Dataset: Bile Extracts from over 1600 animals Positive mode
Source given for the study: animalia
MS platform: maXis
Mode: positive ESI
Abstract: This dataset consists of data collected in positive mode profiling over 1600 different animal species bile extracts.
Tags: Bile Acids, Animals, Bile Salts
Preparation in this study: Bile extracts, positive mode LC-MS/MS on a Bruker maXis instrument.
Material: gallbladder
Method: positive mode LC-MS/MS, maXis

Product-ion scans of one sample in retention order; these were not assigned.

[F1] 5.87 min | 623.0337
540.004:100 623.033:88 477.989:42 558.016:30 475.996:27 393.968:25 455.990:22 415.970:17 331.958:15 413.977:15 541.009:13 351.960:9 290.929:8 289.943:8

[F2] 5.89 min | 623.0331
540.007:100 623.034:84 477.990:41 558.017:32 393.967:29 475.994:27 455.986:25 415.973:20 331.954:16 413.971:14 541.010:11 351.964:11 289.943:9 457.989:7

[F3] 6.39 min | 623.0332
540.006:100 623.033:92 477.986:37 558.019:35 475.992:25 455.987:25 393.969:24 413.977:16 415.971:15 351.961:14 541.010:13 331.953:12 457.982:10 373.962:8

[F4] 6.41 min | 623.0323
540.006:100 623.034:94 477.990:51 558.015:41 475.995:31 393.968:28 455.988:27 413.982:17 415.974:16 331.952:13 541.011:12 353.957:8 333.947:8 351.953:7

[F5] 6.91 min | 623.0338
540.006:100 623.032:91 477.987:37 393.968:31 558.012:29 475.995:28 455.990:27 413.981:22 415.969:19 331.951:16 540.999:11 125.996:11 289.942:9 351.964:9

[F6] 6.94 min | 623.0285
540.004:100 623.030:73 477.987:49 558.013:39 393.970:30 475.996:27 415.976:18 331.958:17 455.987:17 413.972:12 351.962:10 541.006:8 290.926:8 475.954:7

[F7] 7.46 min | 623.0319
540.005:100 623.029:72 477.990:45 558.016:32 475.994:28 393.969:23 413.978:19 455.985:16 331.955:16 415.974:14 289.946:11 541.007:9 351.961:9 291.946:8

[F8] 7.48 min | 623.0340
540.007:100 623.035:93 477.989:57 558.016:40 475.990:31 455.990:27 393.970:25 413.978:20 415.979:17 331.949:16 541.009:13 351.958:12 289.950:10 353.954:10

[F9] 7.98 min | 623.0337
540.008:100 623.035:70 477.991:40 558.019:23 393.967:23 415.971:17 455.981:17 475.994:14 289.940:12 351.959:12 413.975:10 541.003:10 331.947:8 287.947:7

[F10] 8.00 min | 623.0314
540.006:100 623.033:70 477.990:42 558.014:29 393.973:25 475.995:24 415.973:21 455.988:20 541.006:17 331.954:17 413.982:14 351.954:11 289.939:11 557.960:10

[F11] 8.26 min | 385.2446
160.999:100 273.120:62 385.241:43 102.019:41 161.998:14 274.122:13 275.114:11 118.984:10 162.995:9 184.073:6 97.113:5 231.102:5 264.276:5 182.898:4

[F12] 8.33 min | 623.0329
540.007:100 623.031:90 477.986:38 558.007:29 393.967:28 475.998:24 415.974:19 455.984:18 413.982:17 331.953:14 478.980:9 457.982:8 289.946:8 125.995:7

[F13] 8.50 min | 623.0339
623.032:100 540.005:99 477.993:47 455.987:41 393.972:40 558.016:27 475.991:25 415.966:21 541.015:18 413.984:18 331.951:17 457.982:13 125.996:13 226.960:12

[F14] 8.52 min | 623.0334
540.004:100 623.037:73 477.984:44 558.013:35 455.991:25 415.974:25 475.992:23 393.971:22 331.952:17 413.983:16 289.945:15 540.984:11 541.006:11 353.956:9

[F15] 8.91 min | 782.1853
184.076:100 782.194:95 146.984:49 226.953:35 200.954:30 216.928:19 599.491:16 598.560:15 723.495:13 722.530:11 208.896:11 577.490:11 174.948:9 302.939:8

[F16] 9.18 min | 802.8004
226.956:100 158.965:23 200.953:22 226.912:17 184.076:13 324.898:12 294.941:11 362.923:10 328.911:9 270.987:8 216.914:7 218.924:6 244.987:6 270.936:6

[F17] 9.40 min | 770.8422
226.954:100 158.964:15 362.926:12 200.956:11 216.924:7 227.960:5 294.900:4 294.932:4 226.898:4 218.920:4 129.994:3 498.770:3 298.023:3

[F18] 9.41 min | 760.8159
226.953:100 216.926:54 184.076:46 158.969:33 218.925:23 352.885:16 200.952:14 284.914:12 420.870:8 158.944:8 362.927:7 420.909:7 223.124:7 301.009:6

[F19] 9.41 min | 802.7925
226.952:100 158.968:32 200.946:13 270.937:10 216.927:9 362.919:8 184.074:8 134.984:8 404.919:7 336.917:7 396.883:6 624.572:6 218.924:6 394.904:6

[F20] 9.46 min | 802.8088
226.953:100 200.957:28 158.966:19 362.926:17 362.894:13 218.918:7 336.900:7 244.982:6 294.927:6 264.884:5 134.988:5 216.933:5 258.946:5 271.980:5

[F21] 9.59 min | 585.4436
585.447:100 135.006:16 226.956:9 175.073:8 158.968:6 486.345:6 107.977:6 529.390:6 175.017:5 243.933:5 310.832:5 511.369:5 182.887:5 227.955:5

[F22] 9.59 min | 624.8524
622.027:100 226.952:27 216.924:22 623.034:18 540.016:15 158.970:12 477.996:10 218.918:10 541.019:7 475.987:6 558.023:6 621.878:6 393.974:5 415.969:5

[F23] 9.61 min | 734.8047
226.954:100 158.969:34 200.950:15 226.919:14 362.927:11 270.981:9 256.967:8 216.938:7 362.876:6 184.079:6 294.913:5 244.964:5 259.976:5 156.946:5

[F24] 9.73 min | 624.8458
622.027:100 226.954:42 216.924:23 623.032:22 540.000:18 621.942:11 477.994:9 200.956:8 158.960:8 393.974:7 475.993:7 227.957:7 393.939:5 558.028:5

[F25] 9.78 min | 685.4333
685.433:100

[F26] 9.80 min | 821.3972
685.429:100 686.440:56 226.954:34 216.920:21 687.439:11 685.317:9 200.953:6 135.006:4 336.900:4 158.952:4 686.299:4 156.989:3 689.339:3 158.126:3

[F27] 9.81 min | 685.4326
685.433:100

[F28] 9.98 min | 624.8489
622.028:100 226.953:29 623.026:27 216.924:26 158.965:19 540.006:17 621.881:9 455.992:8 539.931:6 218.927:6 351.961:6 477.992:6 557.995:6 494.023:5

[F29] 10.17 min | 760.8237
226.955:100 216.928:74 158.967:33 352.898:27 218.922:14 420.877:10 200.957:10 336.908:10 354.892:9 362.928:9 135.008:9 691.507:7 226.869:7 294.939:6

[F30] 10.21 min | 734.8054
226.955:100 158.969:29 200.954:12 216.926:10 324.902:10 226.908:8 362.915:7 270.978:6 274.924:6 184.071:5 132.992:5 136.011:5 218.920:5 394.862:5

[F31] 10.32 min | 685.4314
685.432:100 226.956:11 158.969:10 135.006:7 212.995:6 216.930:6 158.951:6 158.995:4 218.926:4 244.052:4 239.095:4

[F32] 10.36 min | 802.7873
226.954:100 158.967:19 294.928:12 362.931:7 270.976:7 430.911:7 306.900:5 431.929:5 227.946:5 799.521:5 219.123:4 227.002:4 303.881:4 392.885:4

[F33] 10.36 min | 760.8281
226.954:100 216.926:40 158.967:26 218.924:18 200.954:12 352.895:12 135.007:11 216.900:10 184.066:10 354.884:9 243.942:8 420.886:8 336.924:7 294.938:7

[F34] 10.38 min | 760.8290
226.954:100 216.927:47 184.079:24 158.966:22 200.955:20 352.886:16 218.910:15 226.909:12 362.926:9 216.873:8 227.953:8 284.909:6 230.969:6 336.891:6

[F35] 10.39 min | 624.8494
622.028:100 623.037:35 226.951:32 216.924:29 158.971:18 540.016:15 621.899:11 200.957:10 539.976:10 541.014:9 135.012:8 558.016:8 200.002:8 393.959:8

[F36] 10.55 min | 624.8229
622.023:100 216.927:24 623.029:24 226.954:20 540.007:17 539.986:17 216.908:16 158.965:15 218.919:14 558.004:11 200.956:8 621.886:8 135.004:7 621.833:6

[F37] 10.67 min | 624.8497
622.033:100 216.926:35 226.955:34 623.031:27 158.964:26 540.011:14 557.990:12 476.003:11 477.984:10 393.970:9 218.920:8 351.952:8 283.099:6 455.951:6

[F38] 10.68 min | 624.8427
622.025:100 158.969:41 216.923:35 226.955:35 623.011:21 540.001:13 558.026:9 200.952:9 415.935:8 477.987:7 218.918:7 557.991:6 169.079:6 95.091:5

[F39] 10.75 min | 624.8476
622.024:100 623.021:20 216.925:19 226.952:19 540.005:14 158.969:11 558.018:10 218.921:9 351.956:7 227.953:6 455.989:6 393.967:6 477.970:6 622.905:5

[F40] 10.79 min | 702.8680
226.953:100 158.967:26 362.930:10 227.955:6 294.940:6

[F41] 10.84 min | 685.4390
685.431:100 216.923:10 226.946:9 200.951:8 226.918:6 170.971:6 352.909:5 176.064:5 232.973:5 683.411:5

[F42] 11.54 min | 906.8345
226.952:100 362.927:46 430.911:29 294.940:25 158.963:11 498.895:8 228.958:7 363.926:6 216.937:5 431.901:5 430.841:4

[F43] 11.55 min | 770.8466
226.953:100 158.966:21 362.928:12 294.943:10 228.957:7 430.913:6 362.891:4

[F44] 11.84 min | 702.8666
226.955:100 158.968:47 227.956:13 294.931:11 362.929:10 700.624:5 430.921:5

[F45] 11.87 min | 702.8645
226.953:100 158.963:20 362.925:11 294.938:5 362.888:4 227.935:4 299.122:4

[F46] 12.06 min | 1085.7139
226.952:100 158.967:39 881.754:12 472.832:7 137.144:7 362.912:7 226.866:5 406.934:5 147.007:5 832.770:5 227.950:5

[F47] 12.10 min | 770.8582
226.954:100 158.969:17 362.925:13 294.940:7 430.904:4

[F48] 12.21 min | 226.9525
162.994:100 164.998:41 163.998:12 172.986:8 162.952:8 144.983:7 124.080:6 146.979:5 97.051:5

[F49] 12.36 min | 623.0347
540.004:100 623.033:98 477.990:40 558.024:31 393.969:23 475.992:23 455.988:22 415.969:20 413.974:18 331.955:17 477.947:12 541.006:11 457.984:9 351.952:8

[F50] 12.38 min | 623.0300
540.005:100 623.030:97 477.987:45 558.016:38 393.973:27 455.991:23 475.991:19 415.975:17 413.976:16 289.944:9 311.950:9 541.010:9 292.923:8 353.955:8

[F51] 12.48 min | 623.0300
540.006:100 623.032:82 477.991:38 558.018:34 475.994:27 393.972:24 455.987:19 413.976:15 331.953:14 415.976:13 541.004:12 351.957:10 289.948:9 287.944:6

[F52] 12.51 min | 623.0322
540.005:100 623.033:92 558.014:38 477.988:37 393.972:25 475.989:20 415.972:18 413.979:18 455.987:17 351.954:12 331.954:12 541.011:10 289.946:9 290.924:7

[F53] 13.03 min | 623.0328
540.007:100 623.031:82 477.988:40 558.018:32 393.969:23 455.987:21 475.992:21 415.973:16 413.974:14 541.009:13 331.954:11 351.961:10 457.981:8 289.944:8

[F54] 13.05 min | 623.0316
540.005:100 623.032:86 477.991:40 558.015:33 393.972:28 475.994:23 455.985:21 413.974:14 415.973:14 331.953:12 351.960:10 541.006:9 289.945:7 395.967:6

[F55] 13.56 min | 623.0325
540.006:100 623.031:84 477.987:40 558.019:35 475.993:30 393.971:21 455.986:20 415.971:16 413.977:16 331.955:15 541.011:12 289.944:9 351.961:8 457.980:8

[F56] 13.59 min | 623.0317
540.006:100 623.033:88 477.989:36 558.020:33 475.995:23 393.970:21 455.988:20 415.971:18 413.977:14 331.954:13 541.010:12 289.943:8 351.959:7 457.980:6
